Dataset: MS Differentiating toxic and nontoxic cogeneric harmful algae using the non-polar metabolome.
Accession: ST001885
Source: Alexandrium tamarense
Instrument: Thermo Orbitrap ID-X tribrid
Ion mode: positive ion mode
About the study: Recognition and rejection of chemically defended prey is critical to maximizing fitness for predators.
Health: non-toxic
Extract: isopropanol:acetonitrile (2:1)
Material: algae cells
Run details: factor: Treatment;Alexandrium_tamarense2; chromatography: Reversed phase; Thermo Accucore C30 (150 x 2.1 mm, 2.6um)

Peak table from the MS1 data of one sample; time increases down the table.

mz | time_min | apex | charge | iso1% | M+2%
952.869 | 8.90 | 1.8e6 | 1 | 53 | 29
879.821 | 8.90 | 1.8e6 | 1 | 38 | 13
778.765 | 8.90 | 1.1e6 | - | - | -
892.833 | 8.90 | 9.4e5 | 1 | 87 | -
916.869 | 8.90 | 6.6e5 | 1 | 35 | -
1657.523 | 8.90 | 3.6e6 | 1 | 121 | 72
551.503 | 8.90 | 1.5e6 | 1 | 45 | -
902.853 | 8.90 | 1.0e6 | 1 | 53 | -
1498.359 | 8.90 | 1.0e6 | - | - | -
1662.478 | 8.90 | 1.0e6 | 1 | 94 | 90
173.448 | 8.90 | 9.6e5 | - | - | -
1241.063 | 8.90 | 8.5e5 | 1 | 101 | -
957.904 | 8.90 | 8.4e5 | - | - | -
939.848 | 8.90 | 8.0e5 | - | - | -
1006.916 | 8.91 | 1.4e6 | 1 | 75 | 29
1770.593 | 8.91 | 9.0e5 | 1 | 63 | -
908.864 | 8.92 | 3.2e6 | 1 | 70 | 23
962.853 | 8.92 | 1.7e6 | 1 | 68 | 40
956.900 | 8.93 | 9.3e5 | - | - | -
1096.947 | 8.93 | 8.7e5 | 1 | 62 | 43
1497.355 | 8.93 | 8.4e5 | - | - | -
970.916 | 8.93 | 6.5e5 | 1 | 76 | -
829.726 | 8.94 | 2.4e6 | 1 | 55 | 18
1311.171 | 8.94 | 1.8e6 | 1 | 94 | 60
664.603 | 8.94 | 1.6e6 | 1 | 36 | 18
910.822 | 8.94 | 1.6e6 | 1 | 65 | -
1026.848 | 8.94 | 1.3e6 | 1 | 72 | 25
1020.932 | 8.94 | 1.0e6 | 1 | 70 | 24
941.793 | 8.94 | 9.6e5 | 1 | 58 | 23
902.817 | 8.95 | 4.8e6 | 1 | 62 | -
1068.917 | 8.95 | 2.0e6 | 1 | 66 | -
1241.042 | 8.95 | 9.5e5 | - | - | -
1002.848 | 8.96 | 3.8e6 | 1 | 69 | 23
830.796 | 8.97 | 1.0e6 | 1 | 52 | 13
1191.026 | 8.97 | 9.6e5 | 1 | 91 | 38
1205.042 | 8.97 | 8.9e5 | 1 | 69 | -
1044.917 | 8.97 | 6.3e5 | 1 | 57 | -
978.864 | 8.98 | 2.4e6 | 1 | 85 | 33
1125.903 | 8.98 | 1.7e6 | 1 | 91 | 42
1255.057 | 8.98 | 8.5e5 | 1 | 81 | 39
996.895 | 8.98 | 8.0e5 | 1 | 73 | 29
1242.045 | 8.99 | 8.4e5 | 1 | 48 | -
1175.919 | 9.00 | 2.3e6 | 1 | 87 | 37
931.773 | 9.00 | 7.0e5 | 1 | 77 | -
1020.917 | 9.00 | 6.1e5 | 1 | 52 | 24
804.781 | 9.01 | 2.9e6 | 1 | 57 | 19
874.859 | 9.01 | 1.8e6 | 1 | 60 | 23
888.874 | 9.01 | 1.2e6 | 1 | 75 | 19
809.736 | 9.01 | 8.2e5 | 1 | 54 | 20
1099.888 | 9.02 | 6.7e5 | - | - | -
1156.927 | 9.02 | 4.4e6 | 1 | 81 | 33
413.266 | 9.02 | 1.4e6 | - | - | -
742.650 | 9.02 | 1.2e6 | 1 | 44 | 14
884.807 | 9.05 | 1.7e6 | 1 | 62 | -
1201.934 | 9.05 | 1.4e6 | 1 | 93 | 37
1151.919 | 9.05 | 1.3e6 | 1 | 90 | 36
1217.042 | 9.05 | 6.7e5 | 1 | 93 | -
1267.057 | 9.05 | 6.4e5 | 1 | 99 | 51
990.937 | 9.05 | 6.1e5 | 1 | 81 | 29
1147.967 | 9.06 | 3.9e6 | 1 | 46 | 11
1199.990 | 9.06 | 7.1e5 | - | - | -
938.854 | 9.07 | 7.5e5 | 1 | 69 | 23
1094.932 | 9.08 | 2.2e6 | 1 | 79 | -
983.804 | 9.08 | 1.7e6 | 1 | 71 | 26
1028.864 | 9.09 | 4.8e6 | 1 | 68 | 27
928.833 | 9.09 | 3.2e6 | 1 | 54 | 10
981.858 | 9.09 | 1.2e6 | 1 | 20 | -
1062.942 | 9.09 | 1.1e6 | 1 | 75 | 33
982.916 | 9.09 | 1.0e6 | 1 | 66 | 33
1584.218 | 9.09 | 7.5e5 | 1 | 115 | 47
917.793 | 9.09 | 7.2e5 | 1 | 71 | 33
907.772 | 9.10 | 5.4e6 | 1 | 58 | 23
986.911 | 9.10 | 5.1e6 | 1 | 70 | 25
864.802 | 9.10 | 2.0e6 | 1 | 52 | 14
1048.927 | 9.10 | 1.5e6 | 1 | 74 | 33
1837.616 | 9.10 | 8.9e5 | 1 | 160 | -
996.932 | 9.10 | 8.3e5 | 1 | 71 | 34
1146.963 | 9.11 | 5.0e6 | - | - | -
1036.927 | 9.11 | 3.9e6 | 1 | 83 | 39
930.849 | 9.11 | 1.1e6 | 1 | 64 | 26
1072.947 | 9.11 | 9.1e5 | - | - | -
1887.631 | 9.11 | 6.5e5 | 1 | 112 | 87
1098.954 | 9.12 | 9.0e5 | 1 | 36 | -
730.650 | 9.12 | 6.5e5 | 1 | 59 | -
808.776 | 9.13 | 2.2e6 | 1 | 74 | 17
1158.958 | 9.13 | 1.2e6 | 1 | 82 | 37
1073.951 | 9.13 | 6.2e5 | - | - | -
1172.979 | 9.14 | 3.0e6 | 1 | 88 | 32
1222.995 | 9.14 | 2.7e6 | 1 | 87 | 38
852.838 | 9.14 | 1.4e6 | 1 | 65 | 17
1044.917 | 9.14 | 1.1e6 | 1 | 71 | -
1177.934 | 9.14 | 7.7e5 | 1 | 86 | 38
862.822 | 9.15 | 3.3e6 | 1 | 54 | 17
787.715 | 9.15 | 1.5e6 | 1 | 59 | 17
926.817 | 9.15 | 1.3e6 | 1 | 73 | 13
866.854 | 9.15 | 1.2e6 | 1 | 62 | 18
1075.888 | 9.15 | 6.6e5 | 1 | 79 | -
841.762 | 9.15 | 6.4e5 | - | - | -
836.807 | 9.16 | 3.6e6 | 1 | 58 | 20
906.885 | 9.16 | 1.0e6 | 1 | 59 | 19
920.901 | 9.16 | 7.2e5 | 1 | 80 | -
1096.948 | 9.17 | 4.4e6 | 1 | 79 | -
1150.986 | 9.17 | 9.9e5 | 1 | 30 | -
1070.932 | 9.18 | 2.4e6 | 1 | 67 | -
1101.903 | 9.18 | 1.2e6 | 1 | 86 | -
1009.820 | 9.18 | 8.9e5 | 1 | 73 | 34
1153.934 | 9.18 | 8.7e5 | 1 | 81 | 38
1167.026 | 9.18 | 7.4e5 | 1 | 80 | 36
839.746 | 9.19 | 1.0e6 | 1 | 50 | -
834.791 | 9.20 | 4.6e6 | 1 | 59 | -
904.869 | 9.20 | 6.5e5 | 1 | 62 | -
1059.835 | 9.21 | 8.0e5 | 1 | 80 | 34
888.838 | 9.22 | 2.6e6 | 1 | 69 | 23
1249.011 | 9.22 | 6.5e5 | - | - | -
1500.253 | 9.24 | 1.0e6 | 1 | 106 | 71
761.621 | 9.25 | 7.6e5 | 1 | 68 | 18
954.849 | 9.25 | 2.2e6 | 1 | 66 | -
1617.449 | 9.27 | 2.6e6 | 1 | 98 | 61
928.833 | 9.28 | 5.1e6 | 1 | 71 | 25
808.776 | 9.28 | 1.4e6 | 1 | 58 | 17
1405.251 | 9.28 | 7.1e5 | 1 | 110 | 64
998.911 | 9.28 | 6.4e5 | 1 | 51 | -
579.535 | 9.28 | 6.1e5 | 1 | 46 | -
1739.601 | 9.29 | 4.8e6 | 1 | 129 | 82
906.849 | 9.29 | 1.8e6 | 1 | 88 | 34
910.822 | 9.29 | 1.2e6 | 1 | 75 | 20
1744.556 | 9.29 | 1.0e6 | 1 | 149 | 93
1080.896 | 9.30 | 3.1e6 | 1 | 60 | 26
934.880 | 9.30 | 1.6e6 | 1 | 55 | -
1713.585 | 9.30 | 1.5e6 | 1 | 102 | 81
920.864 | 9.30 | 7.7e5 | 1 | 72 | -
1269.094 | 9.30 | 6.3e5 | 1 | 84 | 35
862.823 | 9.30 | 6.2e5 | 1 | 72 | -
922.880 | 9.31 | 3.3e6 | 1 | 75 | 21
1032.911 | 9.32 | 2.7e6 | 1 | 78 | 24
936.896 | 9.32 | 2.0e6 | 1 | 66 | 28
857.757 | 9.32 | 1.9e6 | 1 | 37 | 15
1148.979 | 9.33 | 3.9e6 | 1 | 79 | -
1159.000 | 9.33 | 1.1e6 | 1 | 93 | 29
1090.989 | 9.33 | 1.0e6 | 1 | 108 | 34
1193.042 | 9.33 | 1.0e6 | 1 | 90 | -
794.681 | 9.34 | 4.1e6 | 1 | 60 | 22
1048.948 | 9.34 | 2.9e6 | 1 | 72 | 29
806.796 | 9.34 | 2.4e6 | 1 | 54 | 17
1076.973 | 9.34 | 2.3e6 | 1 | 72 | 32
1074.963 | 9.34 | 1.3e6 | - | - | -
876.875 | 9.34 | 1.3e6 | 1 | 46 | -
938.854 | 9.34 | 1.2e6 | 1 | 73 | -
890.890 | 9.34 | 8.7e5 | 1 | 84 | 27
1355.234 | 9.34 | 7.2e5 | 1 | 101 | 39
1208.061 | 9.34 | 6.6e5 | - | - | -
1020.917 | 9.34 | 6.4e5 | 1 | 65 | -
974.911 | 9.35 | 2.4e6 | 1 | 78 | 23
988.927 | 9.35 | 1.9e6 | 1 | 68 | 27
706.650 | 9.35 | 1.6e6 | 1 | 51 | 15
909.788 | 9.35 | 1.6e6 | 1 | 85 | 28
962.854 | 9.35 | 1.5e6 | 1 | 70 | 22
1395.266 | 9.36 | 2.1e6 | 1 | 102 | 58
1184.958 | 9.36 | 3.1e6 | 1 | 81 | 37
1127.919 | 9.36 | 1.4e6 | 1 | 73 | -
458.420 | 9.36 | 8.5e5 | - | - | -
1016.901 | 9.36 | 7.7e5 | 1 | 67 | 25
1251.026 | 9.36 | 7.4e5 | 1 | 92 | -
1207.057 | 9.37 | 7.6e5 | - | - | -
1185.016 | 9.38 | 1.2e6 | 1 | 87 | 40
1100.979 | 9.39 | 3.0e6 | 1 | 82 | 33
1105.935 | 9.39 | 6.6e5 | 1 | 75 | 25
1174.995 | 9.40 | 1.5e6 | 1 | 93 | -
1075.967 | 9.40 | 1.1e6 | 1 | 27 | 18
1006.880 | 9.41 | 4.4e6 | 1 | 79 | 26
1072.948 | 9.41 | 3.3e6 | 1 | 71 | -
1098.964 | 9.41 | 3.0e6 | 1 | 78 | -
1129.934 | 9.41 | 2.4e6 | 1 | 71 | 23
1195.057 | 9.41 | 1.6e6 | 1 | 93 | 33
1209.073 | 9.41 | 1.3e6 | 1 | 76 | 32
1010.948 | 9.41 | 8.7e5 | 1 | 82 | 27
892.833 | 9.41 | 8.2e5 | 1 | 64 | 23
1277.042 | 9.41 | 6.6e5 | 1 | 81 | 31
1203.026 | 9.42 | 1.4e6 | 1 | 80 | -
935.804 | 9.42 | 1.2e6 | 1 | 53 | 22
985.820 | 9.42 | 1.0e6 | 1 | 59 | -
1177.010 | 9.43 | 5.1e6 | 1 | 78 | -
954.849 | 9.43 | 4.5e6 | 1 | 70 | 19
1000.927 | 9.43 | 2.2e6 | 1 | 76 | -
906.885 | 9.43 | 1.8e6 | 1 | 74 | 22
960.932 | 9.43 | 1.8e6 | 1 | 59 | 18
1014.943 | 9.43 | 1.7e6 | 1 | 74 | 24
920.901 | 9.43 | 1.7e6 | 1 | 52 | 19
1050.943 | 9.43 | 1.4e6 | 1 | 80 | 28
974.948 | 9.43 | 1.3e6 | 1 | 75 | 25
1064.958 | 9.43 | 9.7e5 | 1 | 77 | 35
841.762 | 9.43 | 9.5e5 | 1 | 74 | 19
934.916 | 9.44 | 1.8e6 | 1 | 72 | 30
880.869 | 9.45 | 2.2e6 | 1 | 64 | 21
894.885 | 9.45 | 1.5e6 | 1 | 58 | 19
948.932 | 9.45 | 1.3e6 | 1 | 77 | 24
815.747 | 9.45 | 1.1e6 | 1 | 47 | 18
537.524 | 9.45 | 8.5e5 | 1 | 38 | -
869.793 | 9.45 | 6.9e5 | 1 | 46 | -
1201.010 | 9.46 | 9.4e5 | 1 | 100 | -
1155.950 | 9.47 | 1.7e6 | 1 | 81 | 40
1221.073 | 9.47 | 1.7e6 | 1 | 79 | 39
1235.089 | 9.47 | 1.3e6 | 1 | 82 | 30
1303.058 | 9.47 | 7.0e5 | 1 | 95 | -
1126.994 | 9.48 | 2.5e6 | - | - | -
1129.001 | 9.48 | 9.2e5 | 1 | 32 | -
1048.948 | 9.49 | 1.8e6 | 1 | 74 | -
1026.943 | 9.49 | 9.8e5 | 1 | 75 | -
934.880 | 9.49 | 7.3e5 | 1 | 70 | 27
1040.958 | 9.49 | 6.2e5 | 1 | 90 | -
1102.995 | 9.50 | 4.5e6 | 1 | 70 | 28
1076.979 | 9.50 | 4.5e6 | 1 | 80 | -
911.804 | 9.50 | 4.0e6 | 1 | 67 | 22
806.796 | 9.50 | 2.8e6 | 1 | 67 | 20
1795.663 | 9.50 | 1.6e6 | 1 | 130 | 82
1022.932 | 9.50 | 1.1e6 | 1 | 76 | -
1147.057 | 9.50 | 7.4e5 | 1 | 76 | 33
962.911 | 9.50 | 7.2e5 | 1 | 59 | -
938.854 | 9.50 | 6.9e5 | 1 | 74 | -
1034.927 | 9.51 | 8.8e5 | 1 | 78 | 31
1173.073 | 9.51 | 7.2e5 | 1 | 69 | -
950.911 | 9.52 | 2.7e6 | 1 | 60 | 22
1074.964 | 9.52 | 9.9e5 | 1 | 85 | -
1161.073 | 9.52 | 6.1e5 | - | - | -
1319.235 | 9.53 | 4.6e6 | 1 | 110 | 53
964.927 | 9.53 | 1.3e6 | 1 | 80 | 30
1970.838 | 9.53 | 6.9e5 | 1 | 79 | 52
982.880 | 9.54 | 5.1e6 | 1 | 75 | 23
1129.010 | 9.54 | 3.4e6 | 1 | 75 | 30
770.681 | 9.54 | 2.9e6 | 1 | 58 | 18
1359.266 | 9.54 | 1.8e6 | 1 | 105 | 53
668.634 | 9.54 | 1.2e6 | 1 | 45 | -
1002.943 | 9.54 | 1.0e6 | 1 | 69 | 27
1421.282 | 9.54 | 9.0e5 | 1 | 108 | 59
1016.958 | 9.54 | 8.4e5 | 1 | 69 | 26
836.728 | 9.55 | 4.4e6 | 1 | 66 | 19
1179.025 | 9.55 | 2.8e6 | 1 | 77 | 35
371.316 | 9.55 | 2.2e6 | 1 | 23 | -
369.352 | 9.55 | 1.7e6 | 1 | 30 | -
1307.234 | 9.55 | 1.3e6 | 1 | 89 | 53
338.342 | 9.55 | 8.7e5 | 1 | 31 | -
1205.041 | 9.55 | 8.6e5 | 1 | 84 | 33
1943.819 | 9.55 | 6.7e5 | 1 | 128 | 89
1100.979 | 9.56 | 4.3e6 | 1 | 86 | -
1293.219 | 9.56 | 3.6e6 | 1 | 98 | 50
1333.250 | 9.56 | 1.0e6 | 1 | 118 | 51
1171.058 | 9.56 | 6.3e5 | 1 | 76 | -
1267.203 | 9.57 | 1.8e6 | 1 | 82 | 42
1891.788 | 9.57 | 6.1e5 | 1 | 128 | 59
984.895 | 9.58 | 2.1e6 | 1 | 78 | 19
1105.993 | 9.58 | 7.7e5 | 1 | 29 | -
968.900 | 9.58 | 7.0e5 | - | - | -
969.904 | 9.58 | 7.0e5 | 1 | 23 | -
1119.005 | 9.58 | 6.9e5 | 1 | 86 | 35
1028.958 | 9.59 | 4.4e6 | 1 | 72 | 25
1078.974 | 9.59 | 3.6e6 | 1 | 88 | 38
1042.974 | 9.59 | 2.9e6 | 1 | 79 | 30
1092.989 | 9.59 | 2.6e6 | 1 | 78 | 32
1013.851 | 9.59 | 1.8e6 | 1 | 75 | 29
963.835 | 9.59 | 1.6e6 | 1 | 64 | 20
279.159 | 9.59 | 1.5e6 | - | - | -
1060.927 | 9.59 | 8.9e5 | 1 | 81 | 24
892.869 | 9.60 | 2.7e6 | 1 | 55 | 22
908.901 | 9.60 | 1.3e6 | 1 | 56 | 17
922.916 | 9.60 | 6.9e5 | 1 | 85 | 31
1082.969 | 9.60 | 6.7e5 | 1 | 69 | 24
962.947 | 9.60 | 6.3e5 | 1 | 62 | 28
1153.010 | 9.62 | 6.1e5 | 1 | 87 | -
1131.026 | 9.63 | 4.3e6 | 1 | 83 | 32
1105.010 | 9.63 | 3.9e6 | 1 | 79 | 34
1076.979 | 9.63 | 2.6e6 | 1 | 71 | -
1201.104 | 9.63 | 6.8e5 | 1 | 89 | 48
1135.981 | 9.63 | 6.1e5 | 1 | 80 | 42
1147.057 | 9.63 | 6.1e5 | 1 | 80 | 36
886.838 | 9.64 | 1.8e6 | 1 | 68 | 21
1102.995 | 9.64 | 1.2e6 | 1 | 84 | -
1050.964 | 9.64 | 1.1e6 | 1 | 79 | 27
1084.984 | 9.64 | 7.9e5 | 1 | 81 | 28
1175.088 | 9.64 | 7.5e5 | 1 | 88 | 37
1257.073 | 9.64 | 6.4e5 | 1 | 73 | 41
1004.958 | 9.66 | 4.1e6 | 1 | 69 | 27
939.835 | 9.66 | 2.0e6 | 1 | 75 | 26
1018.974 | 9.67 | 3.3e6 | 1 | 71 | 24
978.942 | 9.67 | 1.4e6 | 1 | 82 | 27
1241.021 | 9.68 | 1.7e6 | 1 | 92 | 47
992.958 | 9.68 | 1.1e6 | 1 | 64 | 28
994.916 | 9.68 | 9.2e5 | 1 | 64 | -
1111.000 | 9.68 | 7.1e5 | 1 | 89 | 35
913.820 | 9.68 | 6.6e5 | 1 | 66 | 19
1030.974 | 9.69 | 1.2e6 | 1 | 72 | 32
1044.989 | 9.69 | 1.0e6 | 1 | 68 | 29
965.851 | 9.69 | 7.4e5 | 1 | 84 | 26
1403.328 | 9.71 | 4.4e6 | 1 | 105 | 60
996.932 | 9.72 | 3.5e6 | 1 | 71 | 25
986.911 | 9.72 | 1.1e6 | 1 | 61 | 25
1036.927 | 9.72 | 1.1e6 | 1 | 69 | 30
1377.313 | 9.73 | 2.7e6 | 1 | 101 | 54
1360.286 | 9.73 | 8.0e5 | 1 | 93 | 41
1133.042 | 9.74 | 2.1e6 | 1 | 87 | 32
1088.958 | 9.74 | 2.0e6 | 1 | 77 | 26
1334.271 | 9.75 | 1.4e6 | 1 | 117 | 47
920.901 | 9.75 | 1.2e6 | 1 | 63 | 20
1351.297 | 9.75 | 1.1e6 | 1 | 109 | 48
866.854 | 9.76 | 3.0e6 | 1 | 65 | 18
1105.011 | 9.76 | 2.1e6 | 1 | 74 | 24
1261.120 | 9.78 | 9.9e5 | 1 | 98 | 40
1090.989 | 9.78 | 8.3e5 | 1 | 71 | 37
1032.989 | 9.80 | 4.9e6 | 1 | 74 | 29
988.927 | 9.80 | 1.8e6 | 1 | 61 | 16
936.896 | 9.81 | 4.3e6 | 1 | 64 | 18
1047.005 | 9.81 | 3.6e6 | 1 | 74 | 27
967.866 | 9.81 | 3.4e6 | 1 | 67 | 22
1119.020 | 9.92 | 5.3e6 | 1 | 83 | 34
990.942 | 9.95 | 1.1e6 | 1 | 62 | 24
922.916 | 10.08 | 8.8e5 | 1 | 71 | 28
1301.166 | 10.19 | 1.1e6 | 1 | 98 | 48
479.392 | 10.69 | 2.9e6 | - | - | -
1269.234 | 10.88 | 7.9e5 | 1 | 89 | 45
492.405 | 11.20 | 4.4e6 | 1 | 36 | -
413.266 | 11.63 | 3.4e6 | 1 | 27 | -
301.141 | 11.68 | 1.4e6 | - | - | -
814.619 | 11.73 | 1.0e6 | 1 | 40 | -
800.604 | 11.73 | 9.9e5 | 1 | 64 | 18
430.914 | 11.75 | 1.6e6 | 1 | 7 | 2
634.876 | 11.75 | 1.0e6 | 1 | 11 | -
770.851 | 11.75 | 8.5e5 | 1 | 14 | -
498.901 | 11.76 | 1.3e6 | 1 | 10 | 3
566.889 | 11.76 | 1.2e6 | 1 | 9 | 4
702.864 | 11.76 | 1.0e6 | 1 | 12 | 4
362.926 | 11.76 | 8.9e5 | 1 | 7 | -
838.838 | 11.76 | 8.1e5 | 1 | 15 | 5
906.826 | 11.76 | 7.0e5 | 1 | 13 | 7
226.951 | 11.77 | 2.0e6 | 1 | 3 | -
